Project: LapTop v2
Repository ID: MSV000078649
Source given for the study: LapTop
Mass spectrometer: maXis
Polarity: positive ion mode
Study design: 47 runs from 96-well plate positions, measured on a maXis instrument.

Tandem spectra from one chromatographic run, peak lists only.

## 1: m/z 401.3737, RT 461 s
ms2 = [(95.084,47),(149.101,51),(157.104,68),(159.119,100),(173.097,58),(175.112,65),(227.180,46),(341.281,57),(365.316,68),(383.332,80)]

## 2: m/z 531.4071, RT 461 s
ms2 = [(109.103,33),(138.141,32),(210.107,32),(245.141,33),(251.143,34),(297.216,31),(339.219,30),(377.303,38),(528.393,33),(529.401,100)]

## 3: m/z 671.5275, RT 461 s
ms2 = [(125.096,58),(171.103,57),(211.096,100),(227.126,87),(345.201,54),(397.222,61),(419.240,60),(642.432,80),(668.499,84),(669.450,62)]

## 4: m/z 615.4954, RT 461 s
ms2 = [(179.786,19),(315.157,27),(329.244,100),(330.248,25),(347.217,43),(361.206,37),(415.280,19),(549.382,19),(613.415,44),(613.463,20)]

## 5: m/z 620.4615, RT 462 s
ms2 = [(277.168,22),(321.232,21),(327.312,25),(335.179,23),(361.196,42),(489.237,20),(617.335,25),(617.436,100),(618.334,31),(618.450,52)]

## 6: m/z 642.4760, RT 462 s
ms2 = [(315.155,26),(317.172,100),(318.176,27),(319.196,24),(345.201,39),(347.216,30),(638.461,32),(639.429,34),(639.466,38),(640.450,30)]

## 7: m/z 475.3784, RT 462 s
ms2 = [(153.055,55),(155.083,45),(193.157,37),(219.100,48),(305.189,37),(361.361,37),(365.192,100),(405.319,56),(427.176,41),(473.331,38)]

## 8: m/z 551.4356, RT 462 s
ms2 = [(123.120,12),(167.099,13),(191.038,14),(219.061,12),(308.177,12),(319.196,14),(341.309,21),(416.784,12),(548.408,13),(549.378,100)]

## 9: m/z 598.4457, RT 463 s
ms2 = [(183.102,54),(275.162,48),(317.177,86),(333.181,65),(401.222,58),(590.972,48),(595.411,69),(595.443,80),(596.409,100),(596.738,46)]

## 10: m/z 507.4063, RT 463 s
ms2 = [(69.022,19),(146.036,24),(147.936,18),(165.093,31),(195.104,29),(223.085,18),(252.134,34),(335.206,23),(458.337,18),(505.350,100)]

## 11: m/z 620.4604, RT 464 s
ms2 = [(138.055,19),(281.136,19),(361.201,18),(363.207,20),(364.244,17),(415.282,17),(449.327,22),(617.433,100),(617.918,17),(618.442,73)]

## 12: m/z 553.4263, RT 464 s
ms2 = [(211.094,5),(267.129,3),(341.306,3),(342.303,2),(550.379,7),(550.623,2),(550.848,5),(551.392,100)]
